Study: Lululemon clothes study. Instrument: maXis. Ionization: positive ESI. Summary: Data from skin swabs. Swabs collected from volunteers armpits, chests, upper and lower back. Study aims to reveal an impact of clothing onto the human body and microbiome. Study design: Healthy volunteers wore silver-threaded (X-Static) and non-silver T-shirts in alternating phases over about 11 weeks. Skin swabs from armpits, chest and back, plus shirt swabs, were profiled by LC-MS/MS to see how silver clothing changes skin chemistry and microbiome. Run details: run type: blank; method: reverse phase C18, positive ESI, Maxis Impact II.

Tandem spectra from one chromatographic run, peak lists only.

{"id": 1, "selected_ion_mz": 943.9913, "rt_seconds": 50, "mz": [759.6544, 809.6022, 839.2203, 844.6347, 848.6446, 922.0017, 931.4192, 943.9973], "intensity": [0.07, 0.10, 0.10, 0.06, 0.12, 0.11, 0.05, 1.00]}

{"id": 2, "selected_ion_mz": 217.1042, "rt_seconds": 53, "mz": [107.0765, 109.0244, 159.9672, 163.0676, 183.0995, 192.9788, 199.9936, 217.1021], "intensity": [0.08, 0.05, 0.20, 0.16, 0.20, 0.14, 0.16, 1.00]}

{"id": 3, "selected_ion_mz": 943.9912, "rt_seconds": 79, "mz": [422.3385, 569.7941, 672.9713, 786.6271, 858.5955], "intensity": [0.16, 0.35, 0.24, 1.00, 0.30]}

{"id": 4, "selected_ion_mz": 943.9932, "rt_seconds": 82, "mz": [209.0124, 320.2536, 381.2004, 408.4167, 408.9642, 735.2255, 791.4927, 862.8416, 874.8046, 891.3273, 914.3044, 915.2320, 941.9940, 943.9897], "intensity": [0.09, 0.14, 0.07, 0.08, 0.15, 0.20, 0.23, 0.09, 0.06, 0.04, 0.11, 0.07, 0.08, 1.00]}

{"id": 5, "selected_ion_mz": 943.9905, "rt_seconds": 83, "mz": [440.3111, 565.9058, 684.7112, 851.7269, 872.0374, 943.9843], "intensity": [0.29, 0.21, 0.15, 0.21, 0.18, 1.00]}

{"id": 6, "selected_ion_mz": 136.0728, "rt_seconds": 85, "mz": [134.5395, 136.0741], "intensity": [0.35, 1.00]}

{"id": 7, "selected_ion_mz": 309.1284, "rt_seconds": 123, "mz": [112.0478, 125.0951, 165.1264, 188.9063, 230.8609, 255.0817, 266.9109, 291.0984, 291.2548, 309.1309], "intensity": [0.10, 0.14, 0.14, 0.12, 0.08, 0.08, 0.09, 0.12, 0.13, 1.00]}

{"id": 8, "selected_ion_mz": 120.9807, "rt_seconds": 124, "mz": [84.9580, 102.9442, 102.9726, 104.0098, 120.9772], "intensity": [1.00, 0.09, 0.34, 0.26, 0.15]}

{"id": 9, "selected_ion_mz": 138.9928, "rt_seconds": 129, "mz": [84.9595, 98.0594, 102.9722, 116.9595, 119.9657, 120.9808, 121.9809, 134.9787, 138.9902], "intensity": [1.00, 0.27, 0.44, 0.25, 0.24, 0.55, 0.15, 0.19, 0.45]}

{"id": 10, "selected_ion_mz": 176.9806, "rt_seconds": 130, "mz": [117.9500, 138.1412, 153.9595, 158.9739, 160.9966, 161.0799, 176.9775], "intensity": [0.20, 0.05, 0.31, 0.13, 0.24, 0.25, 1.00]}

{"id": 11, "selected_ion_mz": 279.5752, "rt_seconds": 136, "mz": [125.9920, 160.9839, 169.0390, 183.0726, 185.1885, 193.9844, 202.0479, 211.0576, 219.0574, 259.0654, 263.0047, 268.0721, 277.0762, 277.1716], "intensity": [0.25, 0.25, 0.33, 0.25, 0.39, 0.31, 0.36, 0.32, 0.25, 0.36, 0.36, 1.00, 0.25, 0.26]}

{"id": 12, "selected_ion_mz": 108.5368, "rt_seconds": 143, "mz": [78.0006, 80.7881, 96.0076, 98.5132], "intensity": [0.25, 0.05, 0.32, 1.00]}

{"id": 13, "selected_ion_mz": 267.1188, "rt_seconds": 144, "mz": [173.0057, 177.0976, 183.9714, 207.1055, 236.9097, 243.0333, 249.0747, 249.1030, 249.1470, 250.1193, 250.9388, 256.9270, 267.1198], "intensity": [0.05, 0.22, 0.35, 0.13, 0.27, 0.22, 0.32, 0.13, 0.18, 0.09, 0.15, 0.16, 1.00]}

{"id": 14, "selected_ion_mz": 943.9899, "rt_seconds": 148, "mz": [195.0511, 215.1695, 221.1020, 257.0415, 291.1154, 559.9814, 618.2426, 828.1401, 859.6157, 883.9762, 885.3563, 902.0257, 931.7902, 943.9944], "intensity": [0.15, 0.12, 0.11, 0.13, 0.22, 0.16, 0.18, 0.11, 0.18, 0.16, 0.12, 0.14, 0.12, 1.00]}

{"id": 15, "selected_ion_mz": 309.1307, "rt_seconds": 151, "mz": [87.8824, 95.0460, 101.0598, 139.0745, 167.0745, 193.0482, 234.9548, 239.9383, 253.0693, 255.1486, 285.0819, 291.0883, 299.0795, 309.1316], "intensity": [0.05, 0.20, 0.29, 0.23, 0.18, 0.27, 0.13, 0.32, 0.15, 0.27, 0.16, 0.23, 0.11, 1.00]}

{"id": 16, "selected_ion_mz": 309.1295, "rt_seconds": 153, "mz": [147.0146, 173.0211, 205.0753, 221.9259, 230.0144, 233.0598, 244.0585, 251.1908, 255.1262, 276.1184, 282.9707, 300.9213, 307.1577, 309.1305], "intensity": [0.11, 0.13, 0.17, 0.23, 0.28, 0.13, 0.10, 0.15, 0.19, 0.18, 0.15, 0.26, 0.14, 1.00]}

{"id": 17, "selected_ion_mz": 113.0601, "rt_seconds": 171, "mz": [113.0280, 113.0605], "intensity": [0.13, 1.00]}

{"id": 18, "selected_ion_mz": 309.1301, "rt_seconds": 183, "mz": [97.1033, 107.0870, 114.0616, 144.0478, 158.0389, 179.1066, 237.0921, 268.0641, 279.1150, 290.1457, 291.1021, 307.0976, 307.1462, 309.1279], "intensity": [0.23, 0.27, 0.30, 0.22, 0.27, 0.24, 0.25, 0.25, 0.26, 0.26, 0.22, 0.26, 0.51, 1.00]}

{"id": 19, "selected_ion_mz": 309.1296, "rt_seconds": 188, "mz": [111.0425, 115.1104, 201.0938, 211.0907, 229.0853, 237.1456, 245.0771, 273.0562, 287.0895, 293.1710, 296.1147, 307.1126, 307.1488, 309.1294], "intensity": [0.13, 0.15, 0.18, 0.17, 0.17, 0.13, 0.12, 0.16, 0.15, 0.16, 0.18, 0.13, 0.32, 1.00]}

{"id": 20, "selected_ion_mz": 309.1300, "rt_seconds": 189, "mz": [179.0694, 181.0533, 228.8985, 233.8878, 236.0521, 268.0675, 293.0319, 307.0220, 307.1524, 309.1289], "intensity": [0.08, 0.12, 0.17, 0.18, 0.16, 0.13, 0.08, 0.07, 0.10, 1.00]}

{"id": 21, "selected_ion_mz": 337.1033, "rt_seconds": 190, "mz": [153.1651, 168.0361, 169.0496, 221.0755, 247.1297, 251.0491, 264.9108, 269.1347, 282.8906, 290.8915, 303.1713, 320.0010, 334.9560, 337.1065], "intensity": [0.16, 0.19, 0.20, 0.16, 0.20, 0.31, 0.26, 0.22, 0.16, 0.18, 0.21, 0.19, 0.22, 1.00]}

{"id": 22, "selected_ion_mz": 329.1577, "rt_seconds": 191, "mz": [97.1013, 112.9982, 113.0640, 193.1284, 232.1669, 238.8875, 241.0810, 241.8980, 244.0461, 293.0691, 294.9232, 312.9366, 316.0799, 329.1567], "intensity": [0.06, 0.06, 0.09, 0.09, 0.07, 0.08, 0.11, 0.08, 0.07, 0.09, 0.09, 0.08, 0.09, 1.00]}

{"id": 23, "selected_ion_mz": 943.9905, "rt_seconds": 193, "mz": [290.9591, 326.1180, 437.8664, 475.9006, 530.2590, 535.1265, 561.7407, 601.7657, 661.1047, 670.3381, 751.7712, 766.7021, 844.8549, 943.9923], "intensity": [0.21, 0.19, 0.21, 0.15, 0.14, 0.19, 0.14, 0.15, 0.19, 0.17, 0.31, 0.18, 0.18, 1.00]}

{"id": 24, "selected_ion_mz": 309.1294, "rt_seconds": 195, "mz": [195.1154, 206.9994, 249.1596, 250.0563, 251.0966, 251.1250, 251.1502, 288.0793, 291.1635, 292.1225, 292.1906, 306.8024, 307.1560, 309.1336], "intensity": [0.17, 0.10, 0.12, 0.12, 0.15, 0.12, 0.11, 0.14, 0.20, 0.12, 0.11, 0.15, 0.21, 1.00]}

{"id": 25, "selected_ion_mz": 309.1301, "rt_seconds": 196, "mz": [109.0621, 187.1453, 209.1021, 225.0404, 248.8924, 253.9796, 255.0535, 269.9196, 280.0375, 289.2128, 292.8854, 293.1786, 307.1548, 309.1291], "intensity": [0.14, 0.23, 0.13, 0.14, 0.12, 0.20, 0.20, 0.14, 0.11, 0.14, 0.15, 0.16, 0.14, 1.00]}

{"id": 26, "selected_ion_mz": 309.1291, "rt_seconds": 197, "mz": [102.0572, 125.0573, 192.2135, 193.0151, 193.9514, 196.0565, 255.9573, 273.2932, 274.9814, 276.0557, 290.9219, 299.8998, 307.1545, 309.1326], "intensity": [0.25, 0.20, 0.16, 0.18, 0.16, 0.27, 0.19, 0.18, 0.26, 0.18, 0.23, 0.16, 0.16, 1.00]}

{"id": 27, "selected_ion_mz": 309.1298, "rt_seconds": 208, "mz": [121.0347, 156.0126, 156.0746, 218.0213, 225.1476, 227.0911, 236.0305, 245.0988, 247.0825, 267.9140, 287.1265, 291.1664, 299.0691, 309.1295], "intensity": [0.26, 0.23, 0.24, 0.19, 0.22, 0.31, 0.22, 0.23, 0.20, 0.29, 0.28, 0.20, 0.34, 1.00]}

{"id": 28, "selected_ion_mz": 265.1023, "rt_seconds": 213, "mz": [81.0478, 165.0625, 176.9807, 198.0805, 201.1474, 211.0617, 221.0487, 229.0796, 241.1119, 247.0809, 256.0400, 263.1179], "intensity": [0.14, 0.60, 0.48, 0.29, 1.00, 0.48, 0.40, 0.50, 0.55, 0.45, 0.62, 0.50]}

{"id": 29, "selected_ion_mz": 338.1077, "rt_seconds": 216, "mz": [143.0958, 158.9993, 197.0338, 223.1413, 249.1092, 267.1456, 269.0662, 277.1390, 282.1008, 296.9757, 317.1135, 318.1194, 320.1900, 320.8959], "intensity": [0.34, 0.45, 0.45, 0.35, 0.37, 0.55, 0.31, 0.32, 0.42, 0.28, 1.00, 0.43, 0.39, 0.27]}

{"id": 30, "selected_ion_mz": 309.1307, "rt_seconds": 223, "mz": [80.9529, 173.1497, 179.1280, 181.0951, 199.0545, 204.1156, 230.1265, 231.1124, 233.0601, 273.1485, 290.2084, 293.2160, 293.2467, 309.1317], "intensity": [0.23, 0.15, 0.19, 0.16, 0.17, 0.25, 0.16, 0.17, 0.17, 0.24, 0.30, 0.20, 0.20, 1.00]}

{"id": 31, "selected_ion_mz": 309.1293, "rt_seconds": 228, "mz": [99.0497, 99.0933, 107.0929, 183.1291, 193.1572, 204.0753, 233.1326, 246.9852, 272.8879, 288.8870, 290.9011, 293.2119, 301.8856, 309.1297], "intensity": [0.10, 0.09, 0.12, 0.09, 0.13, 0.12, 0.09, 0.11, 0.09, 0.15, 0.15, 0.15, 0.10, 1.00]}

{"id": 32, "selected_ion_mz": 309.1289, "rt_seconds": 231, "mz": [97.1012, 105.0747, 181.1242, 191.0086, 194.9091, 205.0494, 225.1055, 275.1726, 293.1813, 299.8903, 300.3064, 307.1400, 307.2098, 309.1287], "intensity": [0.11, 0.08, 0.06, 0.09, 0.08, 0.11, 0.06, 0.08, 0.07, 0.13, 0.06, 0.07, 0.06, 1.00]}

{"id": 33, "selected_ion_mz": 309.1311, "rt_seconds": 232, "mz": [80.9474, 117.0973, 151.0478, 181.1618, 203.0270, 240.1140, 251.1561, 270.9244, 273.8892, 289.1140, 299.9099, 307.1542, 309.1297], "intensity": [0.09, 0.12, 0.10, 0.13, 0.08, 0.14, 0.13, 0.14, 0.04, 0.10, 0.09, 0.25, 1.00]}

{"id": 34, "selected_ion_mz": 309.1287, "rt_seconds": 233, "mz": [103.0372, 196.1066, 209.1536, 227.0730, 230.8639, 251.1561, 275.2025, 281.8864, 291.8838, 294.0346, 299.0243, 307.1682, 307.2206, 309.1274], "intensity": [0.18, 0.23, 0.19, 0.27, 0.28, 0.20, 0.15, 0.18, 0.16, 0.19, 0.17, 0.23, 0.08, 1.00]}

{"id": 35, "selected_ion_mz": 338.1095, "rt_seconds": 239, "mz": [145.0867, 167.0691, 223.1437, 236.8692, 239.0904, 271.9840, 293.1847, 293.9353, 310.9125, 316.0477, 319.1887, 320.8987, 328.0625, 338.1053], "intensity": [0.41, 0.39, 0.32, 0.50, 0.54, 0.45, 0.61, 1.00, 0.41, 0.45, 0.45, 0.41, 0.54, 0.46]}

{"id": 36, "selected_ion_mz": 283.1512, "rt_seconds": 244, "mz": [123.0412, 171.1039, 213.0948, 228.0947, 230.1596, 248.9017, 255.0438, 263.0761, 264.0816, 265.1409, 265.8905, 271.1182, 281.0747, 283.1508], "intensity": [0.09, 0.09, 0.15, 0.06, 0.08, 0.11, 0.06, 0.12, 0.06, 0.09, 0.14, 0.12, 0.13, 1.00]}

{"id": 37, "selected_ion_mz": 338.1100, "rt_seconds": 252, "mz": [115.0806, 130.0867, 154.9722, 163.0858, 210.9088, 236.2054, 266.8692, 270.8890, 302.8770, 306.1262, 310.9184, 316.8989, 319.0936, 338.1055], "intensity": [0.73, 0.69, 0.64, 0.87, 0.51, 0.56, 0.58, 0.51, 0.51, 0.51, 0.58, 0.62, 0.91, 1.00]}

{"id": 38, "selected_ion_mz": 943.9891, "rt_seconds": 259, "mz": [203.0641, 255.0627, 263.0760, 311.0865, 351.0541, 365.6770, 424.7028, 486.5646, 513.1342, 625.6877, 682.4112, 723.6943, 865.4005, 943.9849], "intensity": [0.23, 0.23, 0.27, 0.23, 0.28, 0.23, 0.21, 0.25, 0.22, 0.24, 0.22, 0.27, 0.23, 1.00]}

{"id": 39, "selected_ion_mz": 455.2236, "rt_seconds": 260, "mz": [184.0765, 209.0499, 231.0940, 267.1095, 283.0914, 285.1155, 327.8176, 360.1342, 368.8713, 395.8376, 403.1216, 417.8724, 432.8386, 455.2244], "intensity": [0.07, 0.11, 0.06, 0.07, 0.06, 0.09, 0.07, 0.07, 0.10, 0.08, 0.08, 0.06, 0.07, 1.00]}

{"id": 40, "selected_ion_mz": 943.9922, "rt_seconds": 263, "mz": [169.0987, 208.0721, 225.1625, 231.1061, 309.0699, 431.2491, 451.9167, 517.9904, 532.1226, 724.7123, 797.7805, 801.7002, 924.4008, 943.9906], "intensity": [0.17, 0.16, 0.15, 0.16, 0.19, 0.16, 0.15, 0.16, 0.15, 0.16, 0.16, 0.18, 0.23, 1.00]}

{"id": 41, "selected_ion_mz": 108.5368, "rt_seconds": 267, "mz": [87.0034, 90.9517, 98.5126, 98.5530, 98.7686], "intensity": [0.38, 0.24, 1.00, 0.14, 0.14]}

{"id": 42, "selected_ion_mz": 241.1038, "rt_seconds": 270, "mz": [113.0601, 125.0953, 184.9397, 203.1183, 212.9207, 222.9273, 232.9296, 241.1041], "intensity": [1.00, 0.29, 0.22, 0.29, 0.22, 0.19, 0.18, 0.57]}

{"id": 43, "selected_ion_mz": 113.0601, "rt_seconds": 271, "mz": [74.9702, 113.0597], "intensity": [0.24, 1.00]}

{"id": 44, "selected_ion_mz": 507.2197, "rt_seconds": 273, "mz": [161.0849, 236.8630, 265.0690, 265.1054, 266.1051, 266.1497, 290.1067, 392.9499, 400.8451, 447.0774, 449.7510, 480.4856, 498.4877, 505.2780], "intensity": [0.25, 0.19, 0.19, 1.00, 0.54, 0.21, 0.22, 0.19, 0.24, 0.19, 0.19, 0.34, 0.21, 0.32]}

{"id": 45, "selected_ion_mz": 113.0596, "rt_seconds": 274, "mz": [92.8819, 95.4209, 113.0604], "intensity": [0.02, 0.03, 1.00]}

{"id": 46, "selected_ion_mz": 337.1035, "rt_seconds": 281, "mz": [113.0917, 119.0884, 162.0218, 188.9174, 212.0177, 213.0251, 215.0383, 239.2048, 273.8401, 308.9196, 326.1577, 335.1882, 335.1996, 337.1045], "intensity": [0.18, 0.16, 0.12, 0.11, 0.12, 0.14, 0.21, 0.15, 0.17, 0.18, 0.16, 0.13, 0.12, 1.00]}

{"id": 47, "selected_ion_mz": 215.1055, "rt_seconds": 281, "mz": [105.0512, 129.0551, 169.9492, 182.0208, 200.0672, 215.1056], "intensity": [0.22, 0.32, 0.21, 0.23, 0.25, 1.00]}

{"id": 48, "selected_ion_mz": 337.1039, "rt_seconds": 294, "mz": [172.9845, 203.1010, 240.0587, 249.0461, 262.8338, 279.1514, 279.1780, 292.8919, 296.7010, 306.1396, 313.1024, 315.1283, 330.9332, 337.1010], "intensity": [0.15, 0.13, 0.19, 0.21, 0.18, 0.22, 0.23, 0.25, 0.41, 0.33, 0.20, 0.20, 0.17, 1.00]}

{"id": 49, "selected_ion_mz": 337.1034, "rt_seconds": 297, "mz": [125.0863, 133.0998, 241.8642, 274.8924, 278.8622, 300.2277, 303.1089, 306.8790, 317.2036, 320.8638, 324.9505, 328.1281, 335.1967, 337.1063], "intensity": [0.19, 0.15, 0.19, 0.16, 0.18, 0.16, 0.20, 0.14, 0.15, 0.17, 0.15, 0.14, 0.16, 1.00]}

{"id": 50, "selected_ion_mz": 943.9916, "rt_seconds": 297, "mz": [315.1180, 323.9497, 377.8761, 448.2836, 505.0644, 525.4189, 557.7177, 585.3290, 610.3558, 849.1216, 895.3702, 911.7302, 925.0618, 943.9869], "intensity": [0.17, 0.14, 0.12, 0.20, 0.17, 0.14, 0.14, 0.16, 0.19, 0.14, 0.14, 0.14, 0.13, 1.00]}

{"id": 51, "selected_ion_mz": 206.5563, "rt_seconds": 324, "mz": [103.8638, 105.0076, 105.0335, 105.0770, 129.0190, 160.9887, 161.9965, 178.9869, 179.0076, 180.0034, 182.9787, 195.0542, 197.0120, 204.0616], "intensity": [0.20, 0.14, 1.00, 0.22, 0.12, 0.15, 0.13, 0.12, 0.39, 0.11, 0.14, 0.13, 0.37, 0.20]}

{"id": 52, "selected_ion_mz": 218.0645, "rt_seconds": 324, "mz": [105.0096, 105.0331, 105.0565, 160.9917, 161.9965, 178.9812, 179.0026, 183.1080, 193.0346, 195.0488, 197.0136, 197.0730, 198.0191, 215.0200], "intensity": [0.28, 1.00, 0.19, 0.44, 0.21, 0.22, 0.27, 0.21, 0.26, 0.29, 0.82, 0.24, 0.21, 0.73]}

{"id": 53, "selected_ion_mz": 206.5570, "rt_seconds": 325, "mz": [105.0343, 106.0390, 160.9738, 160.9921, 163.9946, 165.1186, 176.0783, 179.0043, 195.0475, 197.0103, 198.0103, 199.0064, 202.0096], "intensity": [1.00, 0.27, 0.21, 0.29, 0.30, 0.31, 0.39, 0.55, 0.37, 0.56, 0.24, 0.28, 0.23]}

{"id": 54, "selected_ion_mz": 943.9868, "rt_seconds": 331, "mz": [231.0488, 495.2617, 521.2730, 523.2892, 590.3504, 700.9995, 753.4423, 792.8894, 802.3043, 822.3572, 852.8976, 857.4343, 863.8491, 943.9870], "intensity": [0.15, 0.15, 0.14, 0.12, 0.15, 0.14, 0.14, 0.18, 0.16, 0.16, 0.18, 0.15, 0.14, 1.00]}

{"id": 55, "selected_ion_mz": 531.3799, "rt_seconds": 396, "mz": [195.1040, 227.1722, 235.0525, 296.0392, 369.3726, 387.8079, 390.2983, 408.7349, 437.2916, 454.3840, 480.9055, 505.4176, 507.4926, 508.4846], "intensity": [0.97, 1.00, 0.71, 0.71, 0.74, 0.94, 0.91, 0.66, 0.69, 0.74, 0.97, 0.74, 0.71, 0.89]}

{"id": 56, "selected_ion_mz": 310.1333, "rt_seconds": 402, "mz": [117.0867, 217.8569, 218.8651, 233.1909, 256.8312, 289.2398, 293.0627, 308.2167, 310.1358], "intensity": [0.78, 0.67, 0.75, 0.39, 0.50, 0.33, 0.56, 1.00, 0.61]}

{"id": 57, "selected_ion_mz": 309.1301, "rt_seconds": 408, "mz": [101.0578, 136.9992, 176.8934, 240.9729, 258.8616, 266.9143, 268.2238, 273.2537, 282.9809, 292.9158, 293.2192, 307.1614, 307.2627, 309.1311], "intensity": [0.10, 0.06, 0.06, 0.10, 0.07, 0.11, 0.10, 0.05, 0.08, 0.07, 0.08, 0.11, 0.09, 1.00]}

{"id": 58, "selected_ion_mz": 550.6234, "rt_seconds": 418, "mz": [250.9413, 264.2397, 285.1757, 298.3425, 299.3512, 408.2352, 486.8055, 511.3125, 534.8911, 536.7026, 536.9841, 539.4836, 543.7939, 550.6292], "intensity": [0.19, 0.13, 0.21, 0.18, 0.17, 0.15, 0.16, 0.18, 0.17, 0.15, 0.19, 0.16, 0.16, 1.00]}

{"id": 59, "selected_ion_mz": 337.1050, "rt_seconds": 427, "mz": [117.9565, 156.9890, 203.1775, 210.8909, 230.9970, 256.9170, 270.8752, 277.2148, 316.0727, 316.8662, 319.8938, 337.1064], "intensity": [0.14, 0.21, 0.14, 0.04, 0.14, 0.18, 0.13, 0.14, 0.26, 0.21, 0.10, 1.00]}

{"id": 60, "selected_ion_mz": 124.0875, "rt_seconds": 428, "mz": [97.0799, 124.0866], "intensity": [0.30, 1.00]}

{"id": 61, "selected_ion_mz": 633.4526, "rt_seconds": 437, "mz": [204.9675, 427.7420, 429.2591, 431.2791, 447.3276, 458.0858, 481.3347, 488.8526, 498.7164, 520.7692, 556.3036, 597.7242, 623.7876, 633.4563], "intensity": [0.15, 0.15, 0.09, 0.20, 0.09, 0.09, 0.13, 0.12, 0.18, 0.14, 0.09, 0.23, 0.10, 1.00]}

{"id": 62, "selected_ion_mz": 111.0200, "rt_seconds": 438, "mz": [84.9519, 88.0056, 88.0243, 100.0135, 101.0178, 102.9545, 109.0170], "intensity": [0.62, 0.84, 1.00, 0.73, 0.29, 0.44, 0.78]}

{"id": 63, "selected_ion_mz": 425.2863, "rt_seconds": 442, "mz": [109.0620, 265.7931, 266.2088, 308.9021, 325.2700, 337.1683, 357.1512, 360.8453, 379.8450, 396.8012, 400.2361, 407.8458, 418.2677, 425.2874], "intensity": [0.03, 0.02, 0.02, 0.02, 0.02, 0.02, 0.05, 0.02, 0.02, 0.03, 0.02, 0.03, 0.06, 1.00]}

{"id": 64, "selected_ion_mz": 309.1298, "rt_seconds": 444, "mz": [109.0641, 200.8567, 213.1821, 222.8289, 227.9444, 230.8672, 263.2328, 290.8439, 292.7626, 309.1273], "intensity": [0.39, 0.34, 0.27, 0.24, 0.36, 0.19, 0.23, 0.33, 0.29, 1.00]}

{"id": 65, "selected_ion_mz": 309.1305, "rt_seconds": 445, "mz": [107.0870, 109.1037, 123.1119, 179.0641, 189.1777, 191.1742, 218.2157, 245.1459, 263.2327, 265.8842, 277.8655, 291.2314, 307.2071, 309.1295], "intensity": [0.07, 0.07, 0.10, 0.10, 0.11, 0.10, 0.08, 0.08, 0.12, 0.11, 0.08, 0.07, 0.10, 1.00]}

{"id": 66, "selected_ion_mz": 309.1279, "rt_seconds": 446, "mz": [111.0760, 119.0862, 120.9668, 151.1091, 157.0165, 162.9076, 189.1638, 202.0975, 218.8720, 259.8654, 276.8769, 307.2207, 309.1320], "intensity": [0.17, 0.24, 0.22, 0.19, 0.19, 0.19, 0.21, 0.15, 0.27, 0.15, 0.14, 0.17, 1.00]}

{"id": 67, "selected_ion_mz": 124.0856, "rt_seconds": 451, "mz": [124.0372, 124.0875], "intensity": [0.25, 1.00]}

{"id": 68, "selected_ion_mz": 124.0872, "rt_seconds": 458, "mz": [83.0501, 124.0870], "intensity": [0.23, 1.00]}

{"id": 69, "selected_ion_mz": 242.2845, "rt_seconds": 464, "mz": [127.0022, 242.2857], "intensity": [0.16, 1.00]}

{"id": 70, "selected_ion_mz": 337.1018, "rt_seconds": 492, "mz": [102.0613, 219.8632, 273.2308, 308.9057, 311.2798, 318.1335, 337.1020], "intensity": [0.20, 0.23, 0.21, 0.20, 0.05, 0.12, 1.00]}

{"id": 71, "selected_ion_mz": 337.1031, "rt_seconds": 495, "mz": [249.1050, 335.1734, 337.1045], "intensity": [0.09, 0.11, 1.00]}

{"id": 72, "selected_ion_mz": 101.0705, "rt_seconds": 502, "mz": [101.0705], "intensity": [1.00]}

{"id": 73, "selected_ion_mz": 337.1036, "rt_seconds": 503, "mz": [300.7964, 303.2987, 312.8761, 321.2054, 335.1701, 337.1000], "intensity": [0.13, 0.13, 0.14, 0.15, 0.18, 1.00]}

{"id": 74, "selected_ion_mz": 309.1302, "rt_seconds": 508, "mz": [169.0004, 177.0816, 192.1143, 242.8469, 309.1303], "intensity": [0.10, 0.14, 0.13, 0.12, 1.00]}

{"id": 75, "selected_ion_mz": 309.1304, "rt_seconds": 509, "mz": [128.1112, 156.0250, 162.9051, 179.1786, 223.0906, 260.8553, 293.2159, 309.1289], "intensity": [0.21, 0.15, 0.10, 0.12, 0.14, 0.14, 0.09, 1.00]}

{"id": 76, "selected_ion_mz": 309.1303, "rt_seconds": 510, "mz": [184.8905, 237.7748, 241.0225, 251.2858, 262.8501, 266.7648, 305.0049, 307.1476, 307.2314, 309.1306], "intensity": [0.10, 0.03, 0.12, 0.18, 0.23, 0.11, 0.18, 0.10, 0.16, 1.00]}

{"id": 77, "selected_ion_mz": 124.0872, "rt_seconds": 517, "mz": [123.0942, 123.1163, 124.0417, 124.0595, 124.0865], "intensity": [0.10, 0.08, 0.10, 0.08, 1.00]}

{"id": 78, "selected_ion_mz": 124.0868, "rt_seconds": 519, "mz": [83.0590, 124.0868], "intensity": [0.10, 1.00]}

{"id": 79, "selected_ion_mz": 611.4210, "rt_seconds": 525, "mz": [173.1505, 184.8941, 209.8945, 239.2417, 247.1390, 279.1848, 285.0080, 411.8168, 505.3372, 601.4254, 602.1619, 608.9828, 609.4407, 611.4232], "intensity": [0.16, 0.09, 0.09, 0.11, 0.09, 0.09, 0.09, 0.09, 0.09, 0.14, 0.18, 0.17, 0.20, 1.00]}

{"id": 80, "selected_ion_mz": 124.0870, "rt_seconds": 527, "mz": [123.0900, 123.9598, 124.0374, 124.0529, 124.0872, 124.1305], "intensity": [0.15, 0.08, 0.06, 0.02, 1.00, 0.05]}

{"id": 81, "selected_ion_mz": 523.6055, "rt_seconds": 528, "mz": [87.0333, 149.1329, 190.9001, 208.8776, 208.9197, 249.2257, 269.0631, 270.3125, 290.8307, 293.1583, 298.3434, 440.7140, 521.5903, 523.6008], "intensity": [0.52, 0.41, 0.81, 0.30, 0.63, 0.38, 0.38, 0.40, 0.38, 0.41, 0.51, 0.41, 0.48, 1.00]}

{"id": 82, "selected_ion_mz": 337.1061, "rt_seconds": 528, "mz": [207.8623, 213.1643, 335.1778, 337.1045], "intensity": [0.15, 0.29, 0.19, 1.00]}

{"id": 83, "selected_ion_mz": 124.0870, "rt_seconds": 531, "mz": [88.9101, 124.0858], "intensity": [0.02, 1.00]}

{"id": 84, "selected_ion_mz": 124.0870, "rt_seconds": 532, "mz": [107.0601, 124.0865], "intensity": [0.06, 1.00]}

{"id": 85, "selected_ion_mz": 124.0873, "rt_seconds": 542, "mz": [123.0932, 123.9642, 124.0374, 124.0679, 124.0879, 124.1150], "intensity": [0.20, 0.08, 0.17, 0.13, 1.00, 0.10]}

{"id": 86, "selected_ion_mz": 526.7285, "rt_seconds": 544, "mz": [188.9068, 190.9011, 191.9051, 192.8716, 209.9180, 210.9146, 275.9139, 299.0146, 509.4066, 522.5931, 524.3655, 524.6206, 524.8536, 525.0498], "intensity": [0.22, 1.00, 0.21, 0.26, 0.26, 0.25, 0.18, 0.26, 0.18, 0.30, 0.27, 0.21, 0.21, 0.19]}

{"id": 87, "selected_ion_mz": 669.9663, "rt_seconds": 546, "mz": [99.0799, 115.1129, 173.1537, 243.1767, 247.0960, 365.1377, 390.0872, 485.3643, 619.4142, 666.4638, 666.9214, 667.0243, 667.9813, 669.9686], "intensity": [0.14, 0.15, 0.32, 0.37, 0.19, 0.15, 0.17, 0.14, 0.15, 0.19, 0.17, 0.31, 0.19, 1.00]}

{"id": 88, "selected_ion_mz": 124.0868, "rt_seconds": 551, "mz": [123.0454, 123.0918, 123.9660, 123.9993, 124.0295, 124.0872], "intensity": [0.03, 0.19, 0.06, 0.04, 0.04, 1.00]}

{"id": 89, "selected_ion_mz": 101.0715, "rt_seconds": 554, "mz": [101.0710, 101.0978], "intensity": [1.00, 0.22]}

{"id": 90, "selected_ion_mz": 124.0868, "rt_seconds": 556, "mz": [105.9521, 124.0865], "intensity": [0.04, 1.00]}

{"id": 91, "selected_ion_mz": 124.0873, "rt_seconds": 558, "mz": [120.8661, 124.0870], "intensity": [0.01, 1.00]}
